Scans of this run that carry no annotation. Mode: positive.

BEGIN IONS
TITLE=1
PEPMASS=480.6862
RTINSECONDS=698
480.686 100
464.657 4
478.660 3
369.038 2
254.219 1
232.160 1
271.274 1
279.252 1
375.967 1
387.014 1
388.008 1
435.407 1
460.120 1
123.149 1
END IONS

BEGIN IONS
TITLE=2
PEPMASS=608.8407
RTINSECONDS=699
313.369 100
482.652 47
608.843 43
492.691 40
538.741 39
520.726 38
554.744 38
389.266 37
521.745 37
590.797 37
575.669 35
494.712 35
371.850 34
606.829 34
END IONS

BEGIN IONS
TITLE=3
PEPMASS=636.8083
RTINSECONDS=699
482.665 100
634.777 82
337.367 80
520.728 76
618.815 74
283.354 64
211.264 59
582.753 55
236.243 55
618.785 51
125.109 49
205.253 49
538.748 47
338.376 45
END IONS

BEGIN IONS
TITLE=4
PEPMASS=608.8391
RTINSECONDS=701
520.728 100
608.841 58
313.365 47
492.685 41
606.743 40
538.746 38
590.789 32
606.850 31
265.107 27
483.667 26
149.175 26
282.230 26
282.976 26
337.366 26
END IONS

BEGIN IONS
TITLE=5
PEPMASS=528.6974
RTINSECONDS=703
528.697 100
525.731 93
526.733 36
526.678 23
525.043 13
468.681 12
470.097 9
318.350 9
328.406 9
526.844 9
482.715 9
508.700 9
159.167 8
197.188 8
END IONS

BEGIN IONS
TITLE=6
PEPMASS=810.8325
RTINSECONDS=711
184.127 100
147.025 22
808.835 17
510.702 16
517.677 16
627.705 16
750.806 15
808.818 14
810.828 13
743.800 13
511.782 12
186.128 11
481.311 11
466.661 11
END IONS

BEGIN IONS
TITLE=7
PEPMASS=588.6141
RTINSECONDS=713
588.615 100
586.680 18
350.317 15
306.266 14
297.174 14
319.309 13
113.147 12
282.310 12
431.479 12
150.124 11
317.344 11
531.406 11
373.385 11
392.051 11
END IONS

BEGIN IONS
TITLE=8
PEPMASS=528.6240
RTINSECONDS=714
528.621 100
525.654 68
526.657 29
282.355 19
268.336 16
269.340 15
254.318 13
255.321 10
179.197 9
273.335 9
293.236 9
346.222 9
460.562 9
270.280 8
END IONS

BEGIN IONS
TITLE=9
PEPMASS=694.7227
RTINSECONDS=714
694.726 100
691.885 35
692.928 18
690.887 14
130.130 13
292.338 13
271.019 12
309.177 12
423.387 12
175.061 12
184.156 11
326.341 11
412.425 10
629.589 10
END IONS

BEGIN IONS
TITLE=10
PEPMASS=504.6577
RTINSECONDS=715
504.657 100
502.667 21
501.666 14
411.410 11
125.132 10
109.129 9
163.955 9
330.286 9
502.461 9
502.853 9
293.289 8
492.687 8
496.826 8
501.462 8
END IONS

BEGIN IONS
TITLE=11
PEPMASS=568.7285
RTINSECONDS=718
566.733 100
520.729 46
518.685 40
464.657 39
530.690 36
566.784 29
135.172 26
511.705 25
531.688 24
548.722 23
264.047 23
510.711 21
521.745 21
205.957 21
END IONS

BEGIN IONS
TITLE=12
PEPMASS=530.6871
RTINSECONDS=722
528.709 100
530.686 50
195.214 12
105.031 10
434.341 9
403.434 9
461.404 9
176.122 9
511.664 9
528.599 9
218.203 8
203.225 8
148.131 8
150.144 8
END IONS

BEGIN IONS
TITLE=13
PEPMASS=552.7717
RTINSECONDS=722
508.699 100
492.696 94
509.699 76
464.658 60
550.775 53
552.772 51
510.711 44
493.694 43
536.692 37
550.786 35
535.760 34
520.737 30
534.727 29
511.723 28
END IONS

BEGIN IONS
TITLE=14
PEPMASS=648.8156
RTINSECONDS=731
646.814 100
252.992 36
139.137 36
466.681 35
135.160 34
210.180 33
264.310 33
264.200 32
404.317 32
635.436 31
143.123 31
630.799 30
111.080 29
496.714 29
END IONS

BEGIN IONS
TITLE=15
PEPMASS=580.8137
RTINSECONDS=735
492.700 100
521.745 85
510.713 68
580.817 58
520.743 53
578.839 52
562.764 52
563.757 47
578.951 38
487.582 28
175.048 27
560.756 25
191.175 24
107.998 24
END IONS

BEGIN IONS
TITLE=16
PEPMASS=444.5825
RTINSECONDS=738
177.222 100
251.161 93
217.185 88
109.129 87
162.096 87
400.352 87
401.462 72
327.320 68
119.080 67
195.153 67
289.292 63
245.247 60
258.220 55
331.296 50
END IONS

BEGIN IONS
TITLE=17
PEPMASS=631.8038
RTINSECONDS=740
124.123 100
123.127 33
125.111 22
628.788 20
130.165 16
630.283 12
107.089 12
122.130 11
614.629 10
616.716 10
213.757 10
494.725 10
629.777 10
120.119 9
END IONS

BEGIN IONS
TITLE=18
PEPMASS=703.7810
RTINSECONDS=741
184.126 100
703.781 14
80.943 14
185.130 13
700.803 11
330.372 11
166.146 10
497.162 10
701.863 10
508.799 10
333.375 10
318.335 9
598.791 9
124.127 8
END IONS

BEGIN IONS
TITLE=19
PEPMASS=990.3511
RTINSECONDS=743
480.689 100
482.668 76
481.690 25
483.668 25
522.745 20
132.141 17
523.753 14
484.675 8
539.772 7
511.717 6
481.790 6
510.715 5
524.721 5
468.657 5
END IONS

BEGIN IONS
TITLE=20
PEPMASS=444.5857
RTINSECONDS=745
132.147 100
135.151 95
273.915 92
387.280 88
391.726 88
135.038 83
167.105 80
371.953 75
153.173 71
189.117 71
401.437 71
304.981 69
166.174 68
442.702 68
END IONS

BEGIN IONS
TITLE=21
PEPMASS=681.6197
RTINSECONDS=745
681.619 100
381.249 28
325.176 15
383.244 14
189.220 12
161.181 11
147.160 10
679.885 9
457.302 9
382.250 8
105.107 7
189.941 7
124.138 7
523.879 7
END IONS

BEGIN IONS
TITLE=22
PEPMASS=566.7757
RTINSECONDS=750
566.784 100
520.731 62
521.735 53
511.718 49
510.711 28
171.197 27
271.999 27
166.142 27
133.122 26
473.455 25
523.467 23
564.782 23
216.984 23
265.329 23
END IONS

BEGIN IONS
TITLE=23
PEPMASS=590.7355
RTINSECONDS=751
590.738 100
124.121 45
587.764 23
377.404 16
103.068 15
277.883 15
349.339 15
261.287 13
385.383 13
277.198 13
531.677 13
293.221 13
337.334 12
183.117 12
END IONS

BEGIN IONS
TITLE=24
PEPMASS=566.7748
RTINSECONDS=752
566.781 100
520.732 67
564.772 47
510.702 46
521.735 44
511.701 34
550.751 31
300.373 29
496.693 29
506.712 28
270.337 27
321.296 27
124.143 26
111.144 26
END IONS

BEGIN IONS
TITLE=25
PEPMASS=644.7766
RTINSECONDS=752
644.775 100
262.926 38
642.778 37
139.146 36
178.212 31
147.821 25
277.262 25
441.417 24
524.764 23
121.138 23
208.128 23
254.145 23
333.378 22
642.849 21
END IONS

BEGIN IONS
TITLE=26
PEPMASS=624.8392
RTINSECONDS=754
510.707 100
622.803 63
520.724 52
521.730 50
144.115 47
578.819 46
116.124 45
99.130 42
177.218 39
443.471 39
567.832 39
492.693 39
509.697 39
99.106 38
END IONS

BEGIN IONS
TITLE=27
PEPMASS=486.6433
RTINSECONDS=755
483.673 100
484.677 97
465.659 32
454.673 16
466.664 15
178.158 13
181.175 13
311.206 12
208.173 12
357.300 11
377.375 11
483.218 11
440.437 10
121.107 9
END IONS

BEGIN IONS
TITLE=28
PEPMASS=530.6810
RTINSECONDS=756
528.700 100
530.683 44
213.867 24
149.176 23
246.763 23
504.354 21
273.260 21
405.372 20
278.228 19
350.403 19
119.117 18
382.380 18
482.535 18
95.113 18
END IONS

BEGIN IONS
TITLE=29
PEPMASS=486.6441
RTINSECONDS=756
483.672 100
484.674 54
465.660 37
466.662 23
287.264 13
320.754 12
293.269 12
137.143 11
124.120 11
186.919 11
232.119 10
175.195 10
448.466 10
188.204 10
END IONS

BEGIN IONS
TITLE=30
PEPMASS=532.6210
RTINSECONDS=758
532.620 100
268.330 21
479.269 19
284.333 18
529.643 17
530.644 17
224.275 16
189.176 14
486.490 14
427.460 13
413.402 12
299.118 12
296.285 12
378.119 12
END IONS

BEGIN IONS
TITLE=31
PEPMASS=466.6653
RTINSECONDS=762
466.666 100
218.255 5
110.997 4
54.930 4
427.277 4
404.838 4
425.032 3
460.828 3
106.981 3
451.774 3
460.440 3
355.068 3
422.900 3
432.971 3
END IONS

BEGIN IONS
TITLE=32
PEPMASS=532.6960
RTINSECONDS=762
532.695 100
529.696 14
464.193 13
488.564 12
518.690 12
530.650 12
135.152 12
109.135 11
123.125 11
124.119 11
166.182 11
269.091 11
351.276 11
296.292 10
END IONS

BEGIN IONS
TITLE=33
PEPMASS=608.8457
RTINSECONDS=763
520.735 100
538.742 57
608.849 57
521.741 49
117.102 41
180.125 40
493.691 38
211.115 36
313.747 34
304.377 34
313.372 34
125.104 32
487.945 32
142.138 31
END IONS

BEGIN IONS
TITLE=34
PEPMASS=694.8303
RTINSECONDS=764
694.831 100
691.988 35
494.709 18
626.006 17
690.987 16
426.382 15
62.060 14
324.133 14
111.143 14
691.870 14
271.211 13
325.211 13
497.739 13
127.120 13
END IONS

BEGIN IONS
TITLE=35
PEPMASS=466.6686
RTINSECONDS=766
466.671 100
171.193 7
464.655 7
399.991 5
291.237 5
374.276 5
98.122 5
459.761 4
296.250 4
301.261 4
287.295 4
458.266 4
112.117 4
370.818 4
END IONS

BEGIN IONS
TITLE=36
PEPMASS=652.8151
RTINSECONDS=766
536.729 100
537.739 60
538.746 58
73.950 55
616.776 53
111.116 48
323.899 46
539.763 45
637.814 45
138.146 45
140.090 45
262.327 45
634.812 43
650.899 43
END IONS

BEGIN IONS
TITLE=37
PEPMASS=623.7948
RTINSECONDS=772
520.732 100
510.703 88
492.690 82
605.787 76
493.689 69
211.266 62
621.787 59
536.742 54
236.300 53
121.135 51
620.804 47
72.895 47
586.753 47
619.512 44
END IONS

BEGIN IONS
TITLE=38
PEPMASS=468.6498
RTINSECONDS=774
468.650 100
466.670 71
358.424 10
256.302 9
140.981 8
241.805 8
181.217 8
243.282 8
451.672 7
401.349 7
429.404 7
430.191 7
407.843 6
139.117 6
END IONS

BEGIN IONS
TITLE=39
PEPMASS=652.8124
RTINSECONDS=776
536.735 100
618.802 72
118.108 53
264.258 46
546.736 42
468.657 41
151.191 40
176.004 39
521.710 39
292.351 39
520.742 39
564.726 38
616.786 38
494.703 37
END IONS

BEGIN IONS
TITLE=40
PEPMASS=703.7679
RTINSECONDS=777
184.126 100
166.144 37
185.131 16
494.703 14
495.718 12
81.078 12
125.105 10
333.303 10
124.123 9
247.287 9
441.356 9
701.613 9
281.126 8
310.342 8
END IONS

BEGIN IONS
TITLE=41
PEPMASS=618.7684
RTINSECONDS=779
618.774 100
494.701 36
225.229 31
616.747 28
616.049 27
242.860 25
205.056 24
292.311 23
173.202 23
378.429 23
601.764 23
614.589 22
161.126 22
111.146 21
END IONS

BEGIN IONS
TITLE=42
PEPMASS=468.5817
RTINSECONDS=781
254.321 100
240.303 78
244.299 77
226.286 56
124.102 34
187.061 33
182.212 32
153.966 32
418.988 31
215.243 30
299.091 30
198.251 29
433.429 28
449.366 28
END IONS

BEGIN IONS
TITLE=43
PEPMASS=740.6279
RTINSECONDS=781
164.031 100
697.578 25
599.581 18
738.616 16
738.883 15
120.984 15
603.637 14
740.626 13
577.599 13
285.282 11
597.564 11
601.603 11
59.987 11
695.552 10
END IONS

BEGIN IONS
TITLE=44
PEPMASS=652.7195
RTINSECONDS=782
264.306 100
265.311 59
282.317 25
252.307 23
283.325 18
524.662 17
536.658 17
284.331 16
370.418 16
282.347 14
537.658 13
494.708 12
634.438 11
207.160 11
END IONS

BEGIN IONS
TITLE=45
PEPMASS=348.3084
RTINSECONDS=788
230.201 100
148.127 23
231.205 16
166.141 11
191.144 9
229.206 8
231.253 7
204.056 7
288.771 7
255.254 7
206.197 6
107.083 6
125.124 6
131.998 6
END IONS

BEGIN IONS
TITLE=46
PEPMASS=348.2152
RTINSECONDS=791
230.139 100
148.087 33
206.139 19
124.089 16
231.145 14
149.089 12
208.133 10
184.077 10
317.233 9
248.151 8
191.115 8
290.191 7
277.145 7
292.155 7
END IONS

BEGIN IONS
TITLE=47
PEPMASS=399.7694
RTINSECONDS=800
337.204 100
339.218 99
357.230 43
331.215 37
340.223 35
321.210 33
319.191 33
338.207 30
184.072 26
355.216 24
313.205 21
258.037 17
224.103 15
181.030 13
END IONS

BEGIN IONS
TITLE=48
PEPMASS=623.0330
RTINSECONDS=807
623.033 100
540.007 48
558.008 48
413.970 40
460.711 37
592.345 36
513.198 34
237.121 34
269.945 34
482.806 30
397.051 29
509.804 29
436.081 29
336.026 26
END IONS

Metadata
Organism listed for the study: Pseudomonas aeruginosa group
Instrument: maXis
Study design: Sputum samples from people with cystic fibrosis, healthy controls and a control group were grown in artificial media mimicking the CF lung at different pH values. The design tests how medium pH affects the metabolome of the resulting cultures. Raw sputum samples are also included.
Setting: pH 6
Material: sputum culture in artificial CF medium
Data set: WinCF pH Experiments
Tags: cystic fibrosis
